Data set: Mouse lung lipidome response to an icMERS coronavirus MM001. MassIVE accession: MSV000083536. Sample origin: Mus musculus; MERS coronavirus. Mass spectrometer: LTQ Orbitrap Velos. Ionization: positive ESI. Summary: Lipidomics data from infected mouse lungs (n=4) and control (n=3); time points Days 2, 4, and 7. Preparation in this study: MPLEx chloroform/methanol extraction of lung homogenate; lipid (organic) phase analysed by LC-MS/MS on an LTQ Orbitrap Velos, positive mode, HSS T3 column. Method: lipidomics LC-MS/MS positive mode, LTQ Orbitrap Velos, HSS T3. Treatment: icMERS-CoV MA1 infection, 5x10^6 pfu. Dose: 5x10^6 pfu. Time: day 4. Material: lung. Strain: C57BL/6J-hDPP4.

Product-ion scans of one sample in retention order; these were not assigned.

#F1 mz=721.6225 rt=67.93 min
strong (>30%): 595.422
medium (5-30%): 596.440 469.275
weak (<5%): 704.807 703.808 702.952 470.316 343.117 184.090

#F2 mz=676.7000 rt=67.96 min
strong (>30%): 659.798 658.815
medium (5-30%): 649.874 648.887 641.900 640.837
weak (<5%): 660.473 646.856 644.725 630.889 623.833 618.727 617.813 616.748 602.779 589.752 578.800 408.497 364.406

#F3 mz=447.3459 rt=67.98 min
strong (>30%): 289.177 141.086
medium (5-30%): 307.197 99.099
weak (<5%): 430.480 167.059 149.085 140.069

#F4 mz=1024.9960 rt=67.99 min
strong (>30%): 443.303 415.272 184.073
medium (5-30%): 1007.989 916.135 826.776 671.189 539.672 414.269 345.327 317.294
weak (<5%): 827.702 771.703 515.102 369.691 260.057 215.104 213.880 106.928 104.052

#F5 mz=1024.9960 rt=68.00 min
strong (>30%): 1008.073 966.225 443.394 415.369
medium (5-30%): 1009.089 997.026 994.148 990.058 983.015 968.037 965.587 964.286 952.097 938.185 884.691 741.794 721.792 720.770 697.710 696.764 695.622 665.666 578.756 414.444 345.403
weak (<5%): 913.835 895.900 693.753

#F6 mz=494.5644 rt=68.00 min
strong (>30%): 494.566
medium (5-30%): 494.433
weak (<5%): 494.852 494.820 494.787 494.753 494.721 494.687 494.353 494.324 494.288 493.554 493.457

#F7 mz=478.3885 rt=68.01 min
strong (>30%): 430.755 229.793 167.994 137.095 136.889 134.834 130.933 123.133 123.116 109.101 105.953 100.850

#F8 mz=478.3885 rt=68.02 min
strong (>30%): 461.372 460.425
medium (5-30%): 446.393 442.444 433.453 432.519 421.495 420.447 419.346 418.404 404.237 394.417 391.331 379.331 337.409 168.064
weak (<5%): 462.282 443.380 435.341 405.408 403.388 366.286 305.216 233.161 229.141 169.174 166.200 125.010

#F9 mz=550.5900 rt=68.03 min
strong (>30%): 550.586
medium (5-30%): 550.658
weak (<5%): 550.968 550.929 550.891 550.851 550.813 550.773 550.745 550.458 550.423 550.387 550.345 550.313 550.269 549.580

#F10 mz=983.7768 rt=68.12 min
strong (>30%): 966.160 965.158 606.674 605.693
medium (5-30%): 967.001 951.065 948.846 947.578 940.165 938.175 933.097 926.065 925.270 923.997 923.090 921.177 907.153 895.222 825.971 644.760 604.642 603.731 430.240 342.386 341.358
weak (<5%): 931.145 920.111 905.214

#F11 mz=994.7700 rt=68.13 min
strong (>30%): 977.940 649.660 648.657
medium (5-30%): 977.292 959.810 697.714 675.632 674.635 673.745 672.688 651.653 647.656 369.169 337.364 295.146 281.039 221.097
weak (<5%): 976.427 696.652 671.801 650.702 646.614 443.184 338.328 312.267 311.332 294.269 207.068

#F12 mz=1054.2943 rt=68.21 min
strong (>30%): 359.028 355.069 341.018 299.061 285.009 281.051 239.094 225.042 221.084 149.045
medium (5-30%): 428.292 418.991 415.036 401.984 400.986 360.030 356.069 344.976 342.019 324.986 300.061 286.010 282.052 267.000 226.043 222.084 167.055 150.043

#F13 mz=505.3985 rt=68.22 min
strong (>30%): 411.887 378.994 370.097 345.150 296.288 251.152 137.132 123.117 121.979 109.101 108.044 97.101 95.086

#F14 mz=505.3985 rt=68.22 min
strong (>30%): 487.578
medium (5-30%): 497.072 488.570 477.565 469.492 463.245 461.438 447.408 445.393 417.271 407.483 309.348
weak (<5%): 473.552 459.536 449.482 448.508 446.304 414.780 379.467 375.295 343.223 337.347 329.709 299.075 283.347 253.096 239.221 171.214

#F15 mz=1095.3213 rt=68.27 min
strong (>30%): 1079.173 1078.167 1036.246 712.688 633.435
medium (5-30%): 1051.251 1040.110 940.326 928.819 912.302 830.804 812.913 811.900 786.637 765.784 757.944 757.000 750.736 672.728 519.507 513.466 512.399 487.451 464.482 442.367 441.400 390.395 345.360

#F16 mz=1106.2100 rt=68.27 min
strong (>30%): 554.614 553.611 552.607
weak (<5%): 535.603 297.335 296.331

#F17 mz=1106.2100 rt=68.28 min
strong (>30%): 554.706 553.803 552.967

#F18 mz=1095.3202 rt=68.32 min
strong (>30%): 1078.214 1077.255
medium (5-30%): 1086.149 1079.223 1066.963 1037.126 1035.662 1021.271 998.008 810.793 783.614 773.720 726.050 711.818 710.777 706.694 666.631 604.595 603.812 517.599 513.380 512.576 497.451 492.553 487.501 486.440 468.489 443.459

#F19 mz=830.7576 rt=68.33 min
strong (>30%): 813.969 812.937 689.791 184.117
medium (5-30%): 795.843 794.974 787.672 771.654 770.940 599.811 574.731 573.835 562.767 548.713 533.698 185.234
weak (<5%): 798.956 788.889 772.787 768.909 704.956 603.906 575.766 563.662 559.637 546.688 520.639 285.116

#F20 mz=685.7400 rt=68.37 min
strong (>30%): 554.613 553.611
medium (5-30%): 552.607 133.142 132.138
weak (<5%): 430.091 429.089 360.030 359.027 356.069 355.070 342.021 341.017 225.043 221.084 123.117 109.101 95.086

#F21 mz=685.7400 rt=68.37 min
strong (>30%): 554.744 553.804
medium (5-30%): 552.802
weak (<5%): 667.714 555.665 430.205 429.204

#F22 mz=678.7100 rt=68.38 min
strong (>30%): 661.774 660.860
medium (5-30%): 643.940 594.880
weak (<5%): 650.947 642.787 618.713 591.798 437.512 366.673 353.420 339.356 325.387

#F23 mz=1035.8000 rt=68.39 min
strong (>30%): 1018.160 1017.330
medium (5-30%): 1019.044 1006.048 1003.843 1002.925 1001.103 1000.050 991.373 990.005 982.292 978.160 977.119 975.968 948.188 894.989 751.790 647.767 628.662 627.706 553.736 552.704 501.656 483.660 482.695 445.510 409.372 408.293

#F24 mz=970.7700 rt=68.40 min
strong (>30%): 953.947 952.993 649.674 648.689 625.677 624.672 623.685
medium (5-30%): 952.354 935.976 698.685 675.686 674.708 673.673 651.693 650.656 647.677 626.683 622.702 621.692
weak (<5%): 935.008 910.974 699.770 672.670 646.659 627.662 620.647 312.311 311.323

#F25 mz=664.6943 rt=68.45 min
strong (>30%): 648.754 647.800 630.809 609.551
medium (5-30%): 647.123 629.922 612.778 608.590 605.788 553.511 552.555
weak (<5%): 656.978 637.784 619.881 618.902 615.786 610.537 607.548 591.890 589.457 551.733 542.762 383.356 352.435 311.339 295.299 277.337 167.211

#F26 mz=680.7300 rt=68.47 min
strong (>30%): 663.810 662.771 645.711
medium (5-30%): 627.735 624.658 605.777
weak (<5%): 664.839 623.581 622.609 620.193 604.775 593.839 568.554

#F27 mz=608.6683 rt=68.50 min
strong (>30%): 591.804 590.831 552.488 548.748

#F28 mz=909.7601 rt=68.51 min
strong (>30%): 892.933 891.974 891.132 849.762
medium (5-30%): 874.983 874.240 866.115 863.991 854.051 851.967 850.962 653.749 649.744 636.694 635.701 629.676 627.687 625.420 611.449 608.807 607.647 604.719 603.678 594.749 592.608 579.688 578.811 577.766

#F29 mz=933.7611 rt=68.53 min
strong (>30%): 916.924 915.788
medium (5-30%): 924.782 898.978 898.031 887.634 883.030 877.796 874.848 873.806 651.597 647.661 634.739 633.737 632.797 612.701 611.684 606.722 605.597 604.719 597.657 587.559 585.613 580.721 579.724 573.752 549.615 337.334

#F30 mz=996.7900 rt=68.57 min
strong (>30%): 979.966 651.703 650.679 649.702
medium (5-30%): 979.279 961.921 699.696 698.698 677.682 675.665 674.669 648.681 647.700
weak (<5%): 980.686 978.324 697.686 676.656 673.791 653.677 652.756 589.734 561.753 408.412 386.439 313.359 311.301 295.275 293.297
